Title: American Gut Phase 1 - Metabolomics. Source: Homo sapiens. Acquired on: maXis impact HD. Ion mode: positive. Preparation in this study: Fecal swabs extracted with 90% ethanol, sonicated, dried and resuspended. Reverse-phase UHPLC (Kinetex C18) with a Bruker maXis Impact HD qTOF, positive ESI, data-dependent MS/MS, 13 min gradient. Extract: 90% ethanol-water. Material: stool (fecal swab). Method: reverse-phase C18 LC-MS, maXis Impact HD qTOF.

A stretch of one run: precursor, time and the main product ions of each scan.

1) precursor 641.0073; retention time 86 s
185.903 (26) / 205.099 (29) / 349.102 (37) / 385.058 (26) / 442.102 (27) / 454.518 (29) / 497.906 (27) / 502.005 (26) / 520.984 (28) / 521.455 (26) / 543.023 (39) / 544.667 (36) / 558.994 (33) / 602.028 (100)

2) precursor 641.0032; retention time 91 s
204.988 (37) / 205.100 (27) / 207.041 (34) / 249.073 (38) / 254.924 (32) / 372.779 (29) / 374.889 (26) / 414.987 (25) / 459.992 (26) / 505.085 (26) / 574.005 (33) / 602.033 (100) / 637.945 (29) / 641.005 (28)

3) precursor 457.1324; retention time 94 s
176.888 (9) / 259.972 (8) / 281.058 (9) / 312.084 (8) / 318.840 (7) / 346.059 (6) / 357.090 (7) / 374.922 (8) / 383.095 (8) / 395.128 (7) / 413.261 (8) / 427.816 (7) / 433.142 (12) / 457.130 (100)

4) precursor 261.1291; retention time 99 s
81.035 (6) / 83.051 (7) / 84.043 (8) / 122.107 (7) / 132.103 (21) / 133.099 (7) / 158.999 (5) / 167.077 (5) / 181.119 (7) / 214.049 (6) / 217.933 (5) / 230.924 (7) / 246.049 (5) / 261.132 (100)

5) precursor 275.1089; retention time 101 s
89.061 (5) / 166.978 (6) / 188.003 (9) / 189.987 (5) / 198.962 (8) / 208.004 (5) / 211.925 (5) / 214.094 (5) / 217.103 (13) / 252.002 (4) / 252.211 (10) / 255.173 (4) / 275.109 (100)

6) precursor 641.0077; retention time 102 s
179.051 (58) / 185.029 (56) / 288.027 (64) / 330.949 (74) / 355.947 (66) / 433.291 (48) / 458.435 (50) / 459.045 (54) / 461.950 (48) / 504.002 (52) / 520.282 (48) / 549.990 (48) / 601.993 (100) / 615.143 (48)

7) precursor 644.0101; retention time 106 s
198.012 (9) / 268.931 (7) / 318.890 (8) / 352.142 (7) / 390.105 (8) / 404.043 (9) / 457.804 (8) / 507.131 (8) / 551.920 (9) / 572.975 (8) / 626.278 (10) / 641.000 (40) / 641.508 (16) / 644.005 (100)

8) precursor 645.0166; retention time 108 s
182.997 (23) / 183.041 (32) / 217.044 (37) / 257.070 (36) / 264.328 (24) / 405.972 (23) / 447.077 (23) / 515.170 (24) / 523.080 (25) / 556.267 (25) / 602.031 (23) / 627.217 (25) / 628.117 (23) / 645.012 (100)

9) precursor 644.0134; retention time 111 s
247.906 (4) / 273.033 (6) / 274.933 (5) / 292.024 (5) / 352.939 (4) / 479.992 (7) / 540.005 (10) / 563.289 (6) / 575.206 (5) / 602.014 (5) / 635.992 (5) / 640.924 (6) / 641.503 (5) / 644.012 (100)

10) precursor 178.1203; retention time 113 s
119.054 (100) / 133.036 (62) / 150.015 (56) / 154.114 (73)

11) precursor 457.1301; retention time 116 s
171.077 (6) / 182.089 (7) / 219.191 (7) / 249.981 (5) / 303.019 (7) / 313.093 (9) / 352.022 (5) / 367.378 (5) / 394.072 (6) / 413.729 (6) / 441.130 (5) / 455.120 (12) / 455.208 (5) / 457.134 (100)

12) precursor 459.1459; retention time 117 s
257.113 (4) / 295.062 (9) / 307.074 (5) / 314.146 (4) / 335.105 (4) / 342.106 (4) / 353.090 (4) / 382.897 (4) / 412.212 (4) / 440.859 (5) / 442.163 (5) / 457.129 (100) / 457.186 (8) / 459.149 (46)

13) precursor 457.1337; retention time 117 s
111.045 (8) / 199.059 (4) / 295.078 (7) / 307.064 (3) / 335.083 (3) / 349.956 (4) / 374.110 (3) / 385.118 (3) / 401.137 (3) / 407.998 (5) / 438.342 (3) / 441.165 (3) / 455.117 (7) / 457.132 (100)

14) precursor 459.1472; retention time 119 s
148.898 (2) / 164.109 (2) / 187.069 (3) / 207.065 (2) / 224.064 (2) / 232.024 (2) / 295.082 (11) / 307.184 (2) / 311.330 (2) / 313.082 (4) / 385.113 (4) / 441.146 (3) / 457.132 (73) / 459.147 (100)

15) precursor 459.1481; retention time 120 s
111.049 (4) / 149.020 (3) / 178.905 (3) / 181.203 (4) / 187.059 (5) / 286.079 (3) / 295.078 (10) / 313.088 (7) / 314.089 (5) / 342.398 (4) / 385.108 (3) / 441.135 (4) / 457.130 (44) / 459.148 (100)

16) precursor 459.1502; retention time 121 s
125.061 (3) / 208.122 (3) / 238.092 (4) / 252.073 (4) / 255.112 (4) / 295.076 (10) / 303.699 (4) / 313.084 (8) / 316.013 (3) / 385.105 (5) / 417.089 (3) / 441.130 (6) / 457.132 (22) / 459.150 (100)

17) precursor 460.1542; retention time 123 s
227.110 (20) / 240.134 (17) / 277.037 (16) / 295.078 (55) / 296.087 (17) / 330.036 (29) / 346.104 (17) / 349.883 (18) / 383.122 (16) / 441.130 (31) / 442.138 (19) / 457.135 (25) / 458.134 (31) / 460.153 (100)

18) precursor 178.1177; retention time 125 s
119.050 (60) / 137.061 (100) / 168.962 (83)

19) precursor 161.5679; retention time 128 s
108.029 (25) / 113.038 (38) / 115.056 (22) / 118.998 (27) / 119.978 (25) / 125.994 (21) / 135.052 (42) / 139.054 (100) / 140.053 (29) / 144.069 (31) / 145.021 (61) / 148.057 (62) / 150.046 (21) / 159.056 (29)

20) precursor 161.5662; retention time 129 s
100.028 (16) / 105.031 (13) / 116.965 (14) / 124.988 (30) / 125.036 (19) / 126.045 (17) / 139.051 (100) / 139.979 (14) / 148.055 (71) / 149.057 (20)

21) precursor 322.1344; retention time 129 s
86.098 (5) / 127.030 (4) / 150.057 (4) / 154.093 (3) / 207.108 (4) / 228.006 (4) / 229.921 (4) / 241.044 (3) / 261.906 (3) / 303.140 (3) / 319.131 (3) / 320.141 (100) / 320.187 (6) / 322.137 (14)

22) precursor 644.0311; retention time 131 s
189.072 (73) / 289.021 (54) / 291.976 (54) / 311.030 (46) / 339.835 (60) / 385.116 (52) / 405.068 (67) / 477.143 (52) / 483.823 (62) / 534.571 (58) / 541.220 (52) / 547.605 (65) / 602.015 (100) / 619.118 (58)

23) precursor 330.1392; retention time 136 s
137.075 (15) / 149.072 (28) / 165.064 (12) / 176.103 (12) / 186.150 (23) / 187.088 (22) / 195.080 (13) / 233.094 (36) / 265.121 (21) / 279.067 (19) / 279.101 (100) / 280.102 (13) / 299.130 (12) / 330.139 (26)

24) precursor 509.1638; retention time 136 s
93.069 (10) / 176.070 (8) / 205.078 (11) / 265.098 (11) / 283.145 (9) / 310.091 (11) / 343.059 (9) / 389.127 (10) / 446.943 (10) / 483.104 (10) / 495.232 (9) / 507.150 (16) / 507.220 (8) / 509.164 (100)

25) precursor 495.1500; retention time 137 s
83.049 (9) / 120.048 (9) / 131.068 (9) / 239.089 (13) / 280.147 (10) / 317.111 (9) / 359.110 (9) / 360.068 (9) / 361.191 (10) / 364.184 (12) / 398.020 (8) / 443.159 (10) / 477.137 (10) / 495.148 (100)

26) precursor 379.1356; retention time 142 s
83.086 (6) / 133.103 (6) / 151.026 (6) / 153.059 (6) / 159.037 (6) / 222.119 (8) / 224.999 (6) / 237.106 (6) / 277.032 (7) / 319.133 (12) / 320.138 (6) / 377.144 (100) / 377.212 (14) / 379.134 (50)

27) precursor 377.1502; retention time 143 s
100.077 (52) / 109.066 (49) / 123.072 (54) / 133.971 (100) / 160.113 (57) / 177.041 (49) / 181.102 (52) / 182.078 (62) / 203.057 (71) / 253.074 (52) / 319.138 (85) / 359.203 (57) / 360.083 (54) / 375.160 (51)

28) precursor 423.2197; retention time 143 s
130.053 (7) / 209.131 (6) / 214.090 (5) / 228.001 (5) / 229.085 (5) / 232.149 (5) / 265.155 (5) / 306.060 (5) / 307.122 (5) / 344.169 (5) / 349.994 (5) / 421.113 (10) / 421.167 (7) / 423.220 (100)

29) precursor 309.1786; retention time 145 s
112.091 (9) / 116.070 (9) / 133.083 (8) / 166.030 (8) / 177.056 (13) / 191.046 (10) / 209.128 (35) / 211.111 (13) / 217.093 (12) / 221.002 (7) / 248.125 (9) / 287.017 (7) / 307.157 (11) / 309.178 (100)

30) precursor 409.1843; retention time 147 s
131.055 (3) / 146.090 (4) / 147.036 (3) / 156.013 (3) / 159.066 (3) / 202.050 (4) / 254.947 (3) / 269.119 (3) / 271.028 (3) / 272.147 (3) / 321.196 (3) / 407.131 (3) / 407.189 (48) / 409.185 (100)

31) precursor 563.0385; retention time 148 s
130.088 (3) / 182.056 (3) / 271.041 (4) / 287.014 (2) / 292.110 (2) / 293.014 (100) / 294.015 (14) / 295.006 (3) / 296.015 (2) / 311.022 (10) / 313.008 (2) / 341.149 (2) / 437.064 (2) / 467.028 (3)

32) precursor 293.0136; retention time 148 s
103.095 (6) / 122.099 (6) / 143.098 (8) / 145.053 (7) / 157.108 (7) / 163.150 (6) / 168.044 (6) / 174.047 (7) / 181.997 (7) / 193.130 (7) / 245.150 (7) / 283.141 (6) / 286.022 (8) / 293.017 (100)

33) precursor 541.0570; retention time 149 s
92.050 (3) / 108.044 (3) / 116.028 (4) / 156.011 (56) / 157.015 (4) / 271.031 (100) / 272.034 (12) / 273.026 (11)

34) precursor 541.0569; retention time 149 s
156.012 (48) / 157.016 (7) / 271.032 (100) / 272.032 (11) / 273.027 (6) / 538.268 (2)

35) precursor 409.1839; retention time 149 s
349.184 (14) / 350.186 (3) / 407.189 (100) / 409.188 (16)

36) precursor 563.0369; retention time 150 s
83.008 (10) / 172.133 (11) / 258.154 (10) / 271.026 (11) / 292.120 (17) / 293.012 (100) / 294.013 (33) / 295.145 (10) / 381.201 (11) / 481.255 (23) / 482.269 (23) / 496.040 (16) / 503.155 (10) / 523.134 (10)

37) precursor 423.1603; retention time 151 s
147.062 (6) / 243.140 (9) / 277.106 (8) / 282.084 (6) / 308.889 (7) / 322.770 (8) / 339.093 (8) / 347.102 (8) / 353.684 (6) / 363.164 (16) / 420.114 (8) / 421.166 (100) / 421.229 (7) / 423.162 (46)

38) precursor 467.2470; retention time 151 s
110.073 (8) / 179.051 (7) / 193.123 (6) / 205.120 (11) / 303.089 (7) / 340.069 (7) / 351.146 (7) / 405.107 (8) / 449.192 (9) / 450.210 (12) / 456.890 (6) / 464.275 (7) / 465.093 (7) / 467.249 (100)

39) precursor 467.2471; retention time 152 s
161.142 (9) / 168.106 (9) / 219.075 (8) / 241.067 (9) / 265.033 (8) / 284.008 (10) / 288.038 (9) / 353.092 (10) / 397.102 (8) / 422.952 (9) / 450.145 (10) / 464.250 (13) / 465.241 (14) / 467.252 (100)

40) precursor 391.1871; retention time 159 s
96.864 (3) / 173.072 (3) / 211.121 (3) / 261.130 (3) / 273.122 (17) / 274.122 (7) / 286.053 (3) / 291.136 (6) / 292.176 (3) / 326.847 (3) / 332.092 (4) / 373.154 (5) / 389.119 (3) / 391.188 (100)

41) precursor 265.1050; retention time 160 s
91.050 (8) / 96.936 (5) / 118.919 (7) / 119.083 (10) / 124.120 (10) / 194.085 (5) / 217.119 (9) / 222.151 (8) / 263.088 (12) / 263.255 (6) / 265.103 (100)

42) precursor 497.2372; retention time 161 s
110.100 (2) / 207.061 (2) / 270.993 (2) / 303.086 (2) / 323.330 (2) / 339.135 (2) / 347.124 (2) / 385.143 (2) / 439.131 (2) / 440.153 (2) / 495.177 (4) / 495.245 (15) / 495.301 (8) / 497.235 (100)

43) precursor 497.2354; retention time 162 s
370.198 (2) / 414.280 (2) / 437.238 (10) / 438.233 (5) / 480.248 (2) / 495.239 (100) / 495.298 (6) / 497.231 (94)

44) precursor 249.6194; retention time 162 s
139.053 (17) / 141.040 (16) / 145.019 (28) / 161.066 (100) / 174.073 (30) / 183.080 (37) / 189.044 (36) / 192.989 (16) / 205.092 (48) / 206.823 (15) / 207.054 (53) / 225.075 (14) / 227.105 (86) / 233.068 (30)

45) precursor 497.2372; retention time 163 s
437.238 (13) / 495.241 (100) / 497.237 (22)

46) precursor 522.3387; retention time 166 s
87.045 (3) / 89.060 (50) / 133.086 (54) / 134.088 (3) / 177.112 (27) / 221.139 (8) / 265.165 (3) / 309.194 (3) / 459.280 (3) / 503.306 (100) / 504.309 (23) / 505.314 (7) / 520.333 (91) / 522.335 (4)

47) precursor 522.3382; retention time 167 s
87.045 (3) / 89.060 (52) / 133.086 (51) / 134.091 (3) / 177.112 (21) / 221.139 (7) / 265.164 (4) / 309.189 (3) / 459.280 (3) / 503.307 (100) / 504.309 (22) / 505.312 (4) / 520.333 (88) / 522.340 (6)

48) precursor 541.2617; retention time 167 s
115.053 (2) / 184.066 (1) / 234.080 (1) / 265.007 (1) / 293.047 (1) / 367.142 (2) / 424.060 (2) / 459.196 (2) / 481.253 (3) / 502.757 (2) / 513.034 (1) / 539.192 (2) / 539.266 (24) / 541.263 (100)

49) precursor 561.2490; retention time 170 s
98.062 (7) / 103.980 (6) / 225.082 (8) / 241.147 (7) / 245.050 (7) / 250.204 (8) / 277.109 (8) / 360.104 (7) / 381.143 (7) / 463.226 (6) / 500.099 (6) / 519.456 (7) / 545.260 (7) / 561.251 (100)

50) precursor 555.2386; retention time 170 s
187.149 (9) / 190.095 (7) / 204.976 (6) / 243.077 (7) / 263.009 (10) / 359.094 (10) / 359.210 (7) / 495.228 (8) / 495.261 (7) / 498.049 (9) / 534.269 (7) / 552.307 (7) / 553.246 (100) / 555.240 (51)

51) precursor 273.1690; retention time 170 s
87.040 (3) / 88.041 (3) / 101.044 (4) / 101.060 (4) / 115.051 (4) / 147.873 (5) / 171.058 (4) / 192.917 (5) / 220.103 (5) / 230.884 (4) / 234.105 (4) / 255.086 (4) / 267.953 (4) / 273.167 (100)

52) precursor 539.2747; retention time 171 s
103.038 (17) / 133.009 (17) / 165.075 (15) / 249.146 (16) / 333.157 (17) / 360.193 (17) / 364.158 (18) / 375.290 (21) / 399.186 (18) / 471.236 (15) / 481.257 (100) / 482.271 (20) / 537.078 (24) / 537.292 (22)

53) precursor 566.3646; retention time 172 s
87.044 (4) / 89.060 (35) / 133.086 (35) / 134.090 (2) / 177.113 (16) / 221.139 (5) / 265.164 (2) / 309.191 (2) / 503.303 (2) / 547.333 (69) / 548.336 (16) / 549.338 (4) / 564.360 (100) / 566.363 (7)

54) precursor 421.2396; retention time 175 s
125.105 (5) / 139.058 (5) / 168.836 (6) / 185.065 (5) / 242.067 (4) / 253.284 (6) / 291.118 (4) / 294.201 (4) / 313.201 (4) / 330.120 (5) / 347.267 (4) / 365.218 (4) / 419.225 (18) / 421.243 (100)

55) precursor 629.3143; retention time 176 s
154.140 (2) / 237.085 (2) / 339.174 (1) / 351.308 (2) / 366.176 (2) / 384.187 (2) / 454.114 (2) / 470.113 (2) / 490.154 (2) / 557.284 (2) / 586.220 (2) / 626.415 (2) / 627.325 (9) / 629.315 (100)

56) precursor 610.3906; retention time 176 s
89.060 (18) / 133.086 (23) / 177.112 (10) / 221.139 (2) / 591.360 (40) / 592.363 (13) / 608.386 (100) / 610.392 (7)

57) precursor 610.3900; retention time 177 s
89.060 (22) / 133.086 (21) / 177.112 (10) / 221.138 (3) / 265.165 (2) / 591.359 (42) / 592.360 (12) / 593.366 (3) / 608.386 (100) / 610.390 (8)

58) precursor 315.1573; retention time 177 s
89.058 (12) / 166.092 (14) / 169.051 (6) / 177.116 (10) / 189.047 (6) / 196.085 (8) / 207.052 (16) / 227.098 (6) / 240.128 (6) / 249.115 (10) / 262.129 (13) / 271.131 (8) / 293.143 (22) / 315.157 (100)

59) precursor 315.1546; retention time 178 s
126.089 (10) / 161.068 (10) / 194.023 (9) / 200.101 (9) / 205.090 (10) / 221.072 (10) / 228.106 (9) / 240.109 (11) / 271.129 (17) / 287.074 (13) / 293.145 (17) / 296.683 (10) / 307.172 (16) / 315.156 (100)

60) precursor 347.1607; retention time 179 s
89.053 (14) / 133.070 (11) / 175.144 (12) / 179.095 (9) / 194.112 (10) / 204.065 (21) / 229.057 (9) / 239.074 (13) / 287.030 (10) / 304.089 (9) / 326.150 (10) / 337.100 (13) / 345.189 (12) / 347.158 (100)

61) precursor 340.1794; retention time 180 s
81.074 (2) / 89.058 (3) / 134.091 (2) / 144.078 (3) / 157.053 (2) / 164.072 (2) / 177.111 (3) / 183.066 (2) / 188.088 (2) / 193.031 (2) / 314.872 (2) / 331.188 (2) / 338.172 (6) / 340.179 (100)

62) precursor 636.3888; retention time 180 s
87.045 (16) / 89.061 (94) / 131.071 (9) / 133.086 (100) / 134.089 (9) / 175.096 (11) / 177.112 (45) / 221.137 (32) / 265.165 (17) / 353.214 (9) / 371.227 (7) / 397.246 (8) / 529.333 (7) / 636.387 (42)

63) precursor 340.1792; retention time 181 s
89.060 (2) / 126.091 (1) / 133.085 (2) / 134.094 (1) / 144.080 (2) / 166.087 (1) / 177.109 (1) / 188.102 (2) / 206.096 (1) / 307.149 (1) / 315.664 (1) / 330.129 (1) / 338.180 (1) / 340.180 (100)

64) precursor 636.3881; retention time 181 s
87.043 (12) / 89.060 (79) / 90.063 (6) / 133.086 (100) / 175.096 (6) / 177.113 (43) / 221.138 (12) / 265.165 (16) / 309.188 (7) / 353.220 (7) / 371.230 (6) / 441.269 (9) / 591.356 (7) / 636.386 (42)

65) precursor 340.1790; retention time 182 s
89.061 (2) / 133.083 (3) / 135.085 (1) / 155.046 (1) / 169.068 (1) / 188.102 (1) / 191.060 (1) / 194.118 (2) / 196.089 (1) / 331.214 (1) / 337.669 (1) / 338.171 (3) / 338.665 (1) / 340.180 (100)

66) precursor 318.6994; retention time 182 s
80.054 (17) / 89.060 (100) / 102.067 (30) / 124.082 (15) / 133.085 (76) / 146.090 (11) / 155.098 (18) / 177.112 (21) / 202.128 (16) / 231.110 (20) / 246.136 (57) / 247.145 (30) / 257.163 (18) / 301.157 (21)

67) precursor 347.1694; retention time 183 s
87.043 (6) / 95.049 (6) / 121.060 (6) / 134.047 (6) / 186.016 (7) / 197.080 (6) / 207.110 (6) / 227.098 (8) / 234.033 (6) / 286.054 (9) / 290.728 (6) / 321.200 (7) / 329.139 (6) / 347.168 (100)

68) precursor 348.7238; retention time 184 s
80.057 (11) / 89.060 (100) / 90.062 (9) / 102.068 (26) / 133.086 (80) / 144.078 (24) / 155.101 (19) / 166.088 (25) / 177.112 (45) / 188.103 (20) / 199.128 (8) / 221.136 (25) / 340.204 (8) / 347.165 (9)

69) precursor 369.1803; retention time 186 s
93.072 (5) / 103.041 (8) / 177.117 (7) / 185.952 (5) / 195.098 (6) / 227.079 (7) / 228.927 (4) / 235.991 (4) / 309.945 (5) / 332.188 (5) / 336.206 (4) / 351.152 (5) / 367.177 (6) / 369.182 (100)

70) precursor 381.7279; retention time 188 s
89.059 (100) / 90.064 (9) / 133.087 (70) / 144.078 (24) / 166.091 (61) / 177.110 (50) / 178.115 (16) / 188.102 (42) / 210.118 (24) / 221.134 (15) / 232.130 (18) / 254.153 (17) / 373.217 (50) / 373.716 (10)

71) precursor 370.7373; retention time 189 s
80.056 (6) / 89.060 (100) / 90.063 (7) / 124.081 (13) / 133.085 (67) / 144.075 (10) / 146.091 (6) / 155.099 (11) / 166.087 (6) / 177.113 (42) / 188.102 (12) / 199.129 (14) / 221.137 (25) / 362.223 (10)

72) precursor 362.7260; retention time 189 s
80.055 (14) / 87.043 (6) / 89.060 (100) / 90.063 (9) / 102.067 (19) / 124.081 (11) / 131.070 (6) / 133.086 (98) / 134.089 (10) / 146.095 (7) / 155.100 (18) / 168.102 (6) / 177.113 (35) / 221.139 (7)

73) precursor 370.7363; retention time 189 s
80.056 (11) / 87.046 (9) / 89.059 (100) / 111.074 (10) / 124.083 (17) / 131.069 (10) / 133.085 (91) / 144.076 (11) / 155.098 (19) / 166.092 (16) / 177.114 (65) / 188.105 (11) / 221.141 (18) / 309.189 (8)

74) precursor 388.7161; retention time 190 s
80.056 (45) / 81.058 (56) / 89.058 (50) / 93.070 (42) / 103.039 (79) / 126.099 (40) / 133.088 (100) / 187.096 (44) / 196.086 (45) / 207.118 (40) / 239.124 (42) / 319.171 (43) / 380.197 (99) / 380.699 (62)

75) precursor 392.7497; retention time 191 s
89.060 (100) / 102.068 (14) / 124.080 (9) / 133.086 (93) / 134.090 (12) / 146.095 (9) / 155.099 (30) / 166.091 (14) / 177.112 (55) / 188.105 (20) / 199.125 (21) / 221.137 (24) / 384.237 (17) / 391.196 (18)

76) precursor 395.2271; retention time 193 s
80.056 (7) / 89.060 (71) / 102.069 (7) / 131.065 (6) / 133.088 (100) / 144.078 (35) / 166.089 (34) / 177.113 (38) / 188.104 (24) / 210.113 (9) / 221.138 (19) / 254.142 (9) / 265.161 (8) / 272.125 (14)

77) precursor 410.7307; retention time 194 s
87.042 (29) / 89.061 (59) / 103.037 (35) / 133.086 (58) / 147.064 (22) / 166.089 (28) / 177.115 (31) / 207.124 (26) / 210.117 (47) / 221.138 (34) / 232.130 (29) / 353.222 (22) / 402.219 (72) / 409.143 (100)

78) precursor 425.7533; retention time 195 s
89.060 (100) / 133.086 (79) / 144.077 (22) / 166.090 (41) / 177.112 (62) / 188.104 (23) / 210.116 (27) / 232.129 (24) / 254.145 (13) / 276.155 (15) / 406.250 (12) / 406.754 (16) / 417.241 (48) / 417.745 (14)

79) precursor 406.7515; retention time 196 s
89.061 (54) / 90.066 (8) / 102.067 (15) / 124.081 (9) / 133.086 (100) / 134.088 (9) / 146.093 (22) / 151.101 (5) / 155.100 (51) / 168.110 (13) / 177.115 (40) / 199.127 (20) / 221.138 (16) / 226.086 (5)

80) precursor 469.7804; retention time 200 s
89.060 (100) / 133.086 (99) / 144.077 (47) / 166.091 (37) / 177.112 (44) / 188.105 (28) / 210.115 (17) / 221.140 (32) / 232.131 (39) / 254.142 (30) / 450.277 (18) / 458.795 (28) / 461.267 (83) / 461.769 (38)

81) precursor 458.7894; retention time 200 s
89.060 (100) / 124.080 (8) / 133.086 (73) / 155.099 (17) / 166.090 (14) / 175.096 (8) / 177.112 (64) / 188.104 (24) / 199.127 (17) / 210.116 (11) / 221.138 (29) / 243.152 (11) / 450.276 (11) / 457.236 (17)

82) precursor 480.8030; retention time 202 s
89.060 (100) / 133.086 (75) / 144.077 (21) / 155.101 (15) / 166.089 (20) / 177.113 (53) / 188.105 (14) / 199.126 (13) / 210.117 (19) / 221.139 (29) / 232.130 (7) / 243.153 (13) / 265.168 (6) / 479.250 (28)

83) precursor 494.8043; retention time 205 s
80.055 (11) / 89.060 (77) / 102.069 (19) / 124.081 (14) / 133.086 (100) / 134.089 (7) / 146.098 (9) / 155.099 (28) / 177.113 (54) / 178.117 (9) / 199.125 (24) / 221.140 (31) / 243.150 (9) / 265.169 (7)

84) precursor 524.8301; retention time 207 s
87.046 (14) / 89.060 (88) / 133.086 (100) / 144.075 (14) / 155.101 (12) / 166.091 (20) / 177.112 (60) / 188.104 (22) / 199.125 (15) / 210.116 (12) / 221.137 (21) / 232.133 (20) / 243.153 (11) / 523.273 (65)

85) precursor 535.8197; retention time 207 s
89.060 (95) / 133.086 (100) / 144.079 (29) / 166.091 (24) / 177.111 (42) / 188.103 (37) / 193.048 (35) / 221.137 (34) / 232.130 (33) / 524.819 (23) / 525.331 (23) / 527.308 (81) / 527.810 (40) / 535.823 (75)

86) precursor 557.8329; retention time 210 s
89.060 (59) / 133.086 (76) / 166.091 (17) / 177.113 (46) / 188.103 (20) / 210.117 (18) / 232.129 (20) / 546.846 (34) / 547.343 (16) / 549.319 (70) / 549.821 (57) / 550.324 (18) / 555.858 (16) / 557.832 (100)

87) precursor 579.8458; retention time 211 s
89.060 (60) / 133.086 (83) / 144.079 (20) / 177.112 (40) / 193.049 (44) / 210.115 (21) / 221.140 (24) / 254.145 (18) / 563.269 (25) / 568.858 (26) / 571.333 (69) / 571.833 (35) / 577.374 (18) / 579.846 (100)

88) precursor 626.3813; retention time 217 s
89.060 (29) / 133.086 (38) / 177.112 (24) / 199.128 (8) / 221.138 (13) / 243.152 (8) / 246.920 (4) / 265.164 (9) / 541.009 (8) / 615.362 (4) / 622.024 (6) / 623.032 (100) / 623.880 (6) / 624.033 (30)

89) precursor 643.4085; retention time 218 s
89.060 (62) / 133.086 (100) / 144.078 (12) / 166.090 (16) / 177.114 (42) / 221.140 (12) / 265.163 (12) / 298.170 (19) / 634.895 (33) / 635.400 (31) / 635.893 (13) / 637.375 (28) / 637.874 (11) / 643.410 (74)

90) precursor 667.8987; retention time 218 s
89.060 (91) / 133.085 (39) / 144.079 (12) / 177.113 (35) / 178.115 (9) / 221.137 (13) / 237.073 (12) / 656.908 (27) / 657.410 (17) / 659.381 (17) / 659.890 (19) / 665.420 (51) / 665.919 (43) / 667.899 (100)

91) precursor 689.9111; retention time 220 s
89.060 (34) / 102.067 (11) / 133.088 (46) / 177.110 (29) / 188.101 (11) / 221.143 (12) / 678.918 (33) / 679.423 (17) / 681.395 (26) / 681.901 (14) / 682.407 (14) / 687.430 (40) / 687.934 (40) / 689.908 (100)
